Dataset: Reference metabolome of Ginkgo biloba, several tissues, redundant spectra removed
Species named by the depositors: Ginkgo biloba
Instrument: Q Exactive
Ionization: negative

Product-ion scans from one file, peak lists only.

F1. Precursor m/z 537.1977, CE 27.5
Major [> 30 %]:
88.987 / 165.055
Moderate [5–30 %]:
58.005 / 59.012 / 60.992 / 75.007 / 89.023 / 93.033 / 96.959 / 107.049 / 147.044 / 149.060 / 193.050 / 209.045
Minor [≤ 5 %]:
119.049 / 237.040

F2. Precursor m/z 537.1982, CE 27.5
Major [> 30 %]:
165.055
Moderate [5–30 %]:
58.005 / 88.987 / 93.033 / 96.959 / 107.049 / 119.049 / 193.050
Minor [≤ 5 %]:
147.044 / 149.060 / 209.045 / 237.040

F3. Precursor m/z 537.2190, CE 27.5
Major [> 30 %]:
59.012 / 73.028 / 101.023 / 493.229
Moderate [5–30 %]:
71.012 / 81.033 / 83.012 / 85.028 / 89.023 / 99.044 / 113.023 / 131.034 / 133.101 / 143.034 / 161.044 / 271.155
Minor [≤ 5 %]:
115.039 / 119.033 / 149.044 / 209.155

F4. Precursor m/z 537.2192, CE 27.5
Major [> 30 %]:
59.012 / 73.028 / 101.023 / 493.229
Moderate [5–30 %]:
71.012 / 81.033 / 83.012 / 89.023 / 99.044 / 103.003 / 113.023 / 115.039 / 133.101 / 143.034 / 161.045 / 271.155
Minor [≤ 5 %]:
85.028 / 96.959 / 131.034 / 209.155 / 235.134 / 253.144

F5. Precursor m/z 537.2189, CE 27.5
Major [> 30 %]:
59.012 / 73.028 / 101.023 / 493.229
Moderate [5–30 %]:
69.033 / 71.012 / 81.033 / 83.012 / 89.023 / 99.044 / 113.023 / 115.039 / 149.044 / 161.045 / 209.154 / 271.155
Minor [≤ 5 %]:
131.034 / 143.034 / 147.117 / 253.144 / 494.235

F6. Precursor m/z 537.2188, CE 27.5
Major [> 30 %]:
59.012 / 71.012 / 101.023 / 433.208 / 451.219
Moderate [5–30 %]:
73.028 / 83.012 / 85.028 / 87.007 / 89.023 / 99.007 / 113.023 / 125.023 / 143.034 / 161.044 / 289.166 / 493.230
Minor [≤ 5 %]:
159.029

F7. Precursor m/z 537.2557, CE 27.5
Major [> 30 %]:
477.234
Moderate [5–30 %]:
59.012 / 71.012 / 73.028 / 83.012 / 85.028 / 89.023 / 101.023 / 113.023 / 125.023 / 161.044 / 331.177
Minor [≤ 5 %]:
96.959 / 99.007 / 165.055 / 209.082

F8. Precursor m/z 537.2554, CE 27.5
Major [> 30 %]:
59.012 / 477.234
Moderate [5–30 %]:
71.012 / 73.028 / 83.012 / 85.028 / 89.023 / 101.023 / 113.023 / 161.045 / 297.113 / 331.176 / 375.144
Minor [≤ 5 %]:
267.066 / 327.124 / 345.134

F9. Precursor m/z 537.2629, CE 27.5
Major [> 30 %]:
59.013 / 60.083 / 61.987 / 78.958 / 101.023 / 153.019 / 212.883 / 248.107 / 292.096
Moderate [5–30 %]:
80.952

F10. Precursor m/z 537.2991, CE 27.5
Major [> 30 %]:
61.987 / 96.959 / 165.019 / 291.069 / 493.224 / 537.300
Moderate [5–30 %]:
59.012 / 82.953 / 105.948

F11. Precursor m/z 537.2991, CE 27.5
Major [> 30 %]:
61.987 / 78.958 / 82.953 / 96.959 / 123.044 / 134.036 / 178.026 / 232.110 / 261.113 / 309.919 / 455.948 / 484.579 / 519.206 / 537.295
Moderate [5–30 %]:
109.028

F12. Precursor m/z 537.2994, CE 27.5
Major [> 30 %]:
59.012 / 61.987 / 67.892 / 78.958 / 82.953 / 90.970 / 96.959 / 119.002 / 121.144 / 123.044 / 259.096 / 275.093 / 389.143 / 475.213 / 493.220 / 523.291
